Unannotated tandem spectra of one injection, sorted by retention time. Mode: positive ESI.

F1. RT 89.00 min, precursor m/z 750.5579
364.3393/304 387.0263/312 390.3524/184 392.3393/113 425.4210/73 466.2431/98 517.8590/94 521.8793/73 578.0187/83 626.7566/155 630.4588/151 633.0138/131 637.8157/72 663.6960/203 665.5470/293 666.5292/75 690.7208/382 692.4790/211 696.7246/77 705.1639/104 707.4261/131 714.7004/114 715.6980/107 731.9646/394 732.7689/999 733.7209/465 738.6512/118 741.7183/84

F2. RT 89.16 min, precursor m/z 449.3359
109.1008/427 111.0782/337 123.1175/456 149.0234/999 150.0268/743 154.9631/336 163.1761/297 176.2216/367 231.2170/292 309.6659/312 315.1794/316 403.9344/367 412.8058/354

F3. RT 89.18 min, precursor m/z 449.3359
99.1300/57 141.1412/338 143.1738/108 150.0578/44 289.2591/171 290.2319/452 291.2822/387 308.3237/188 309.3489/225 364.3607/56 388.4139/67 389.4269/172 391.3852/118 393.4171/57 403.4626/81 405.2304/51 407.3999/41 413.4258/125 414.3766/65 430.3524/46 431.4193/999 432.4184/188 433.2687/167

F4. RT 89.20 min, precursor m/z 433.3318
98.9841/999 208.9526/200 210.9496/273

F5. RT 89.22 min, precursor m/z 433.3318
99.1350/60 127.1265/197 141.0744/153 149.0845/63 208.9470/62 211.0348/101 275.0779/381 289.1063/345 293.2686/139 307.2447/113 319.0530/178 320.9521/999 322.0595/51 322.9374/792 323.9651/73 373.2978/64 375.4146/53 397.1781/49 415.3755/337 416.4085/272 425.0385/46

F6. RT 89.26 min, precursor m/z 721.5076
184.0150/322 387.3313/136 397.3853/128 459.4836/111 477.5669/109 489.6743/105 534.7848/104 551.4686/121 567.1869/118 580.7054/119 589.3170/134 593.5354/121 595.4966/361 617.6576/102 633.6116/120 634.6541/106 637.2169/321 661.6155/437 662.5884/190 663.6846/198 675.7922/173 676.8057/178 685.6941/235 686.6315/128 702.7991/361 703.8008/999 704.7267/661 705.5708/259

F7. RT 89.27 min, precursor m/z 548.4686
113.0274/710 133.0850/999 133.8413/752 138.8265/647 158.0981/720 259.2814/626 302.8574/646 339.9828/669 370.2703/799 417.4880/757 437.9442/595 516.9475/822 537.7976/707

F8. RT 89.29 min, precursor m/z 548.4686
281.2820/62 305.2741/56 334.9661/68 341.1773/65 394.1911/59 416.9661/62 449.3915/88 461.3309/165 463.1303/127 471.4390/64 473.7459/57 475.4848/753 487.4638/80 488.3878/311 489.3234/108 490.5009/129 492.5696/99 504.2357/60 506.5592/82 507.2801/93 512.6179/123 513.5126/104 518.9907/63 529.8783/118 530.5894/999 531.4921/528 532.1259/69 540.0925/196

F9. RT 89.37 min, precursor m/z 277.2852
132.1050/283 146.0960/999 235.2132/41 259.2008/116

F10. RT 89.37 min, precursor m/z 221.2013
160.9264/8 221.2008/999

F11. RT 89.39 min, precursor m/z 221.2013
133.0701/52 149.0898/61 150.1441/45 161.1960/111 161.9299/43 163.1510/155 165.1457/295 175.1713/122 179.1570/50 185.0792/41 193.1909/145 203.1118/999 204.0000/52 205.1231/61

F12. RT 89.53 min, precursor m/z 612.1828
149.0447/333 150.0439/51 167.0555/90 221.0838/350 222.0844/115 223.0799/127 239.0942/202 240.0955/66 241.0907/98 281.0503/127 282.0516/63 283.0483/114 285.0092/411 286.0096/189 287.0064/338 299.0615/283 300.0610/92 301.0584/215 344.9759/55 346.9742/76 355.0694/629 356.0699/364 357.0670/999 400.9848/59 402.9821/173 417.0331/123 418.9944/46 420.9926/150

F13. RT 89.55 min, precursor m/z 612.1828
281.1361/44 283.1125/52 355.0931/519 356.1228/343 357.1249/999 373.1553/68 579.1843/97 593.8030/66 594.6882/109 595.4255/109

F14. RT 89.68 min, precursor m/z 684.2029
132.1382/144 149.0447/302 167.0552/109 221.0839/313 223.0639/58 225.0426/310 239.0944/201 281.0510/103 285.0095/248 299.0616/175 341.0175/448 355.0696/498 359.0283/999 400.9849/112 418.9949/83 429.0891/171 475.0040/46 552.6070/877

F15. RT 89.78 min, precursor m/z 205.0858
121.1390/59 123.1590/369 135.1725/323 147.0233/365 149.1203/726 177.1463/320 187.2008/999 187.9843/89

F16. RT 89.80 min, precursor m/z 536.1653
149.0447/415 167.0552/135 221.0838/93 223.0632/95 239.0944/73 281.0508/581 299.0614/999 320.9189/50 341.0172/83 344.9759/131 359.0283/161 415.0359/553 417.8566/134 451.8622/48 476.8694/310 503.1064/93

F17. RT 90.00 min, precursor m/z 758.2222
149.0446/193 167.0552/76 184.0730/999 221.0837/150 225.0426/123 239.0947/91 281.0508/246 299.0613/468 341.0175/143 344.9756/44 355.0693/233 359.0279/294 415.0360/268 429.0879/156 503.1062/56

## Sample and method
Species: Homo sapiens
Acquired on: LTQ Orbitrap Velos
Study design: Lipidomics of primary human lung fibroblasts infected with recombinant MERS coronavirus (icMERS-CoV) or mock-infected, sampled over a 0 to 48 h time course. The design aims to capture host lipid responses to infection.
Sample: time: 36 h; method: lipidomics LC-MS/MS, HSST3 column, positive mode; material: primary lung fibroblasts; treatment: mock infection (control)
Data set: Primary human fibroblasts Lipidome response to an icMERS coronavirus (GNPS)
